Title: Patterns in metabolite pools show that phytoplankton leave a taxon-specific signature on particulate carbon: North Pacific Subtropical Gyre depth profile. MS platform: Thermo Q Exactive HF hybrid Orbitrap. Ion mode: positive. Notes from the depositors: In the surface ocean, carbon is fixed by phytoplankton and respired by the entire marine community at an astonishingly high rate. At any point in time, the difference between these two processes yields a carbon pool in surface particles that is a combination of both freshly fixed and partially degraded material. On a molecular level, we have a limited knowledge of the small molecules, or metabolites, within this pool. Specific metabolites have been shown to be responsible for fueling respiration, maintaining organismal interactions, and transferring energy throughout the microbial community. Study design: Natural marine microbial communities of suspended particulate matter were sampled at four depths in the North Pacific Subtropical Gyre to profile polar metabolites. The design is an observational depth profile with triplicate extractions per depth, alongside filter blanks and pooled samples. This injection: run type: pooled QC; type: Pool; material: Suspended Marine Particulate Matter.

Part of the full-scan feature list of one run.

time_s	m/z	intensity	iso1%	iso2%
18	140.021	5.1e4	-	-
18	196.017	1.7e5	-	-
18	241.216	5.8e4	-	-
18	169.145	1.9e5	-	-
18	180.160	1.7e5	-	-
18	154.134	9.1e4	-	-
19	99.092	4.3e5	-	-
19	156.077	2.5e5	-	-
19	194.118	2.1e5	-	-
19	208.191	2.1e5	-	-
19	139.982	8.5e4	-	-
19	179.107	4.6e4	-	-
20	144.113	4.3e5	-	-
20	115.087	4.0e5	-	-
20	116.082	3.3e5	-	-
20	130.061	1.8e5	-	-
20	183.124	1.7e5	-	-
20	112.095	1.3e5	-	-
20	100.087	6.0e5	-	-
20	167.129	3.2e5	-	-
20	160.108	1.6e5	-	-
20	161.092	8.3e4	-	-
20	173.030	5.5e4	-	-
20	180.124	5.0e4	-	-
20	224.012	9.1e4	-	-
20	213.185	8.1e4	-	-
20	183.138	7.1e4	-	-
20	196.550	7.0e4	-	-
21	130.069	6.6e4	-	-
22	146.129	7.3e4	-	-
22	90.056	4.8e5	-	-
22	186.124	6.7e4	-	-
22	195.138	5.9e4	-	-
22	148.080	5.3e4	-	-
23	120.066	9.3e4	-	-
23	104.090	6.0e4	-	-
23	184.540	5.8e4	-	-
24	163.071	2.0e5	-	-
24	185.140	9.2e4	-	-
24	213.135	5.1e4	-	-
24	174.087	1.2e5	-	-
24	92.071	6.0e4	-	-
25	102.055	7.0e5	-	-
25	139.098	3.6e5	-	-
25	133.061	3.3e5	-	-
25	172.108	3.2e5	-	-
25	129.102	3.1e5	-	-
25	106.050	2.5e5	-	-
25	159.077	1.2e5	-	-
25	92.035	1.2e5	-	-
25	149.092	1.2e5	-	-
25	171.124	7.2e4	-	-
25	176.103	7.1e4	-	-
25	299.258	5.1e4	-	-
25	196.048	4.4e5	-	-
25	158.093	3.1e5	-	-
25	145.097	2.2e5	-	-
25	181.108	1.5e5	-	-
25	161.056	8.1e4	-	-
25	105.066	5.8e4	-	-
25	399.347	5.3e4	-	-
25	186.087	1.5e5	-	-
25	132.077	9.9e4	-	-
25	170.129	7.9e4	-	-
25	150.040	4.6e4	-	-
26	171.102	8.2e4	-	-
26	227.201	6.0e4	-	-
26	143.101	5.8e4	-	-
26	188.103	1.3e5	-	-
26	174.124	1.1e5	-	-
26	160.072	5.4e4	-	-
26	204.098	4.7e4	-	-
26	216.096	1.9e5	-	-
26	339.069	8.1e4	-	-
27	132.085	2.1e5	-	-
27	104.031	9.6e4	-	-
27	118.062	4.8e4	-	-
27	135.077	2.3e5	-	-
27	190.119	5.8e4	-	-
28	136.062	7.6e5	-	-
28	141.047	4.0e5	-	-
28	127.039	3.6e5	-	-
28	195.123	3.2e5	-	-
28	128.082	2.9e5	-	-
28	130.086	2.2e5	-	-
28	151.098	2.1e5	-	-
28	159.011	2.0e5	-	-
28	200.038	1.9e5	-	-
28	132.066	1.9e5	-	-
28	112.076	1.7e5	-	-
28	118.087	1.4e5	-	-
28	128.071	1.3e5	-	-
28	172.153	1.2e5	-	-
28	183.989	1.2e5	-	-
28	126.055	1.1e5	-	-
28	113.024	9.9e4	-	-
28	101.108	9.6e4	-	-
28	144.066	9.3e4	-	-
28	144.102	9.1e4	-	-
28	142.086	9.0e4	-	-
28	200.147	8.2e4	-	-
28	230.065	8.0e4	-	-
28	130.050	7.6e4	-	-
28	141.077	7.1e4	-	-
28	118.123	7.0e4	-	-
28	271.227	6.7e4	-	-
28	141.055	5.8e4	-	-
28	138.055	5.7e4	-	-
28	117.074	5.5e4	-	-
28	213.149	5.4e4	-	-
28	140.071	5.4e4	-	-
28	173.081	5.4e4	-	-
28	102.971	5.3e4	-	-
28	158.081	5.2e4	-	-
28	157.061	5.1e4	-	-
28	167.070	4.8e4	-	-
28	108.056	4.6e4	-	-
28	102.067	2.1e5	-	-
28	91.051	1.6e5	-	-
28	102.075	1.4e5	-	-
28	157.097	1.4e5	-	-
28	175.071	8.9e4	-	-
28	159.113	8.6e4	-	-
28	98.097	7.5e4	-	-
28	248.051	5.6e4	-	-
28	115.051	5.3e5	-	-
28	259.148	1.5e5	-	-
29	115.095	9.0e4	-	-
29	171.102	9.3e4	-	-
30	143.040	3.1e5	-	-
30	158.003	2.1e5	-	-
30	120.024	1.4e5	-	-
30	130.008	1.0e5	-	-
30	148.019	9.5e4	-	-
30	167.999	9.5e4	-	-
30	148.061	8.0e4	-	-
30	176.014	6.8e4	-	-
30	199.030	4.9e4	-	-
30	145.035	1.1e5	-	-
30	183.102	7.3e4	-	-
30	171.035	6.1e4	-	-
30	200.103	4.8e4	-	-
31	145.061	3.0e5	-	-
31	99.014	5.1e4	-	-
31	185.103	6.2e4	-	-
32	216.096	1.8e5	-	-
32	173.092	9.1e4	-	-
32	195.088	2.4e5	-	-
32	104.071	4.5e5	-	-
32	141.047	1.8e5	-	-
33	171.102	7.9e4	-	-
33	188.062	6.0e5	15	-
33	111.040	4.6e5	-	-
33	167.549	5.8e4	-	-
33	102.533	5.5e4	-	-
33	208.575	5.3e4	-	-
33	122.045	5.2e4	-	-
33	151.097	1.2e5	-	-
33	119.045	6.0e4	-	-
33	175.535	5.2e4	-	-
34	195.025	6.8e5	-	-
35	182.033	2.6e5	-	-
35	268.993	6.2e5	-	-
35	237.021	4.6e5	-	-
35	150.028	4.3e5	-	-
35	200.495	7.4e5	-	-
35	340.945	6.6e5	-	-
35	213.001	5.7e5	-	-
35	402.964	4.9e5	-	-
36	280.976	7.2e5	-	-
36	134.082	7.1e5	-	-
36	389.929	6.8e5	-	-
36	356.922	6.4e5	-	-
36	469.888	6.1e5	74	-
36	481.896	5.5e5	-	-
36	339.946	5.3e5	-	-
36	292.637	5.2e5	-	-
36	413.573	5.1e5	81	-
36	287.966	5.0e5	-	-
36	300.642	4.9e5	-	-
36	480.897	4.8e5	-	-
36	469.389	4.8e5	-	-
36	300.473	4.6e5	-	-
36	176.554	7.5e5	-	-
36	300.975	7.2e5	-	-
36	293.962	7.2e5	-	-
36	179.054	7.2e5	-	-
36	156.503	6.9e5	-	-
36	341.419	6.2e5	-	-
36	217.520	5.9e5	-	-
36	316.476	5.9e5	-	-
36	246.491	5.8e5	-	-
36	339.928	5.7e5	-	-
36	481.396	5.7e5	-	-
36	231.108	5.5e5	-	-
36	317.277	5.4e5	-	-
36	191.489	5.3e5	-	-
36	166.550	4.9e5	-	-
36	261.462	4.8e5	-	-
36	104.908	4.6e5	-	-
36	485.873	4.3e5	-	-
36	409.920	4.3e5	-	-
36	413.899	3.7e5	-	-
36	359.411	7.4e5	-	-
36	298.950	7.2e5	-	-
36	225.977	7.0e5	-	-
36	197.992	6.9e5	-	-
36	457.867	6.8e5	-	-
36	112.987	6.7e5	-	-
36	417.889	6.7e5	-	-
36	503.372	6.6e5	-	-
36	115.059	6.6e5	-	-
36	438.403	6.5e5	59	-
36	326.946	6.4e5	73	-
36	263.050	6.3e5	-	-
36	322.934	6.3e5	-	-
36	437.904	6.2e5	-	-
36	373.916	6.0e5	-	-
36	143.011	5.9e5	-	-
36	286.967	5.6e5	-	-
36	453.207	5.4e5	-	-
36	284.004	5.4e5	-	-
36	365.909	5.3e5	-	-
36	364.911	5.3e5	-	-
36	452.542	5.1e5	-	-
36	265.988	5.0e5	-	-
36	123.541	5.0e5	-	-
36	366.926	4.9e5	-	-
36	419.411	4.9e5	-	-
36	213.982	4.6e5	-	-
36	528.354	4.6e5	-	-
36	236.493	4.3e5	-	-
36	286.633	4.2e5	-	-
36	265.967	4.1e5	-	-
37	483.375	7.2e5	-	-
37	129.981	7.1e5	-	-
37	327.945	6.9e5	-	-
37	114.498	6.8e5	-	-
37	103.032	6.8e5	-	-
37	102.971	6.6e5	-	-
37	211.479	6.4e5	-	-
37	256.007	6.3e5	-	-
37	222.650	6.1e5	-	-
37	285.445	6.1e5	-	-
37	146.975	5.7e5	-	-
37	377.909	5.6e5	-	-
37	240.042	5.6e5	-	-
37	413.240	5.4e5	-	-
37	99.532	5.4e5	-	-
37	169.564	5.3e5	-	-
37	184.512	5.2e5	-	-
37	195.959	5.2e5	-	-
37	363.438	5.1e5	-	-
37	298.934	5.0e5	-	-
37	202.474	4.7e5	-	-
37	282.956	4.5e5	-	-
37	115.060	4.4e5	-	-
37	263.996	4.2e5	-	-
37	438.912	4.2e5	-	-
37	217.470	4.1e5	-	-
37	491.364	7.4e5	93	-
37	238.982	7.3e5	-	-
37	231.975	6.6e5	-	-
37	327.977	6.4e5	-	-
37	323.964	6.2e5	-	-
37	164.518	6.2e5	-	-
37	115.558	6.2e5	-	-
37	171.508	6.0e5	-	-
37	281.939	5.6e5	-	-
37	260.555	5.6e5	-	-
37	375.944	5.6e5	-	-
37	320.920	5.5e5	-	-
37	223.006	4.9e5	-	-
37	437.404	4.9e5	-	-
37	383.933	4.7e5	-	-
37	219.468	4.5e5	-	-
37	244.481	4.3e5	-	-
37	327.452	4.3e5	-	-
37	334.442	3.8e5	-	-
37	368.399	3.5e5	-	-
37	502.872	7.1e5	-	-
37	251.471	6.8e5	-	-
37	303.970	6.6e5	-	-
37	255.509	6.2e5	-	-
37	374.946	5.3e5	-	-
37	273.476	4.2e5	-	-
38	510.859	6.6e5	-	-
38	270.985	5.6e5	-	-
38	206.942	3.2e5	-	-
38	222.920	3.0e5	-	-
38	413.267	1.9e5	-	-
38	251.940	3.9e5	-	-
43	292.785	6.3e5	-	-
43	184.900	7.6e5	-	-
43	358.775	7.4e5	-	-
43	418.731	7.1e5	-	-
43	260.815	6.0e5	-	-
43	215.897	5.9e5	-	-
43	217.894	5.7e5	-	-
43	225.926	5.6e5	-	-
43	318.774	5.5e5	-	-
43	376.732	5.5e5	-	-
43	558.640	5.3e5	-	-
43	186.897	5.2e5	-	-
43	198.965	5.1e5	-	-
43	556.643	5.0e5	-	-
43	275.853	4.8e5	-	-
43	142.901	4.7e5	-	-
43	200.962	4.5e5	-	-
43	270.798	4.3e5	-	-
43	227.923	4.3e5	-	-
43	183.034	3.2e5	-	-
43	586.730	7.4e5	-	-
43	516.745	7.3e5	-	-
43	440.786	7.2e5	-	-
43	504.779	7.0e5	-	-
43	382.827	6.7e5	-	-
43	183.945	6.6e5	-	-
43	222.868	6.2e5	-	-
43	196.926	6.1e5	-	-
43	508.774	6.1e5	-	-
43	326.823	5.7e5	-	-
43	328.821	5.6e5	-	-
43	200.068	5.3e5	-	-
43	200.877	5.1e5	-	-
43	632.723	5.0e5	-	-
43	270.862	4.7e5	-	-
43	271.919	4.6e5	-	-
43	98.919	4.5e5	-	-
43	273.916	4.4e5	-	-
43	169.965	4.4e5	-	-
43	298.880	4.3e5	-	-
43	224.865	4.0e5	-	-
43	282.824	3.9e5	-	-
43	126.896	3.5e5	-	-
43	124.898	3.4e5	-	-
43	202.874	3.0e5	-	-
43	241.904	2.8e5	-	-
43	224.971	2.4e5	-	-
43	185.978	2.4e5	-	-
43	185.942	2.3e5	-	-
43	210.991	2.1e5	-	-
43	148.027	1.6e5	-	-
44	404.822	7.4e5	-	-
44	526.774	7.3e5	-	-
44	462.781	6.8e5	-	-
44	182.079	5.8e5	-	-
44	574.764	5.8e5	-	-
44	450.815	5.7e5	-	-
44	165.064	5.4e5	-	-
44	594.762	5.2e5	-	-
44	324.869	4.9e5	-	-
44	278.876	4.9e5	-	-
44	654.718	4.8e5	-	-
44	310.906	4.6e5	-	-
44	394.811	4.2e5	-	-
44	640.755	4.1e5	-	-
44	472.809	3.9e5	-	-
44	368.865	3.9e5	-	-
44	346.863	3.8e5	-	-
44	396.808	3.7e5	-	-
44	300.877	3.6e5	-	-
44	576.761	3.6e5	-	-
44	173.079	3.5e5	-	-
44	290.855	3.5e5	-	-
44	358.843	3.0e5	-	-
44	426.823	2.9e5	-	-
44	252.046	2.8e5	-	-
44	548.829	7.4e5	-	-
44	280.891	7.3e5	-	-
44	582.796	7.2e5	-	-
44	596.759	7.2e5	-	-
44	242.926	7.0e5	-	-
44	604.790	7.0e5	-	-
44	584.793	6.9e5	-	-
44	404.839	6.7e5	-	-
44	614.819	6.3e5	-	-
44	606.787	5.8e5	-	-
44	193.063	5.5e5	-	-
44	594.822	5.3e5	-	-
44	642.752	5.2e5	-	-
44	234.894	5.0e5	-	-
44	652.781	4.9e5	-	-
44	338.849	4.9e5	-	-
44	664.746	4.9e5	-	-
44	277.111	4.7e5	-	-
44	674.775	4.7e5	-	-
44	406.837	4.5e5	-	-
44	366.868	4.4e5	-	-
44	650.784	4.4e5	-	-
44	434.855	3.9e5	-	-
44	518.803	3.9e5	-	-
44	662.750	3.7e5	-	-
44	436.852	3.6e5	-	-
44	502.843	3.5e5	-	-
44	277.090	3.3e5	-	-
44	212.903	3.1e5	-	-
44	464.795	3.1e5	-	-
44	504.839	3.0e5	-	-
44	530.785	2.9e5	-	-
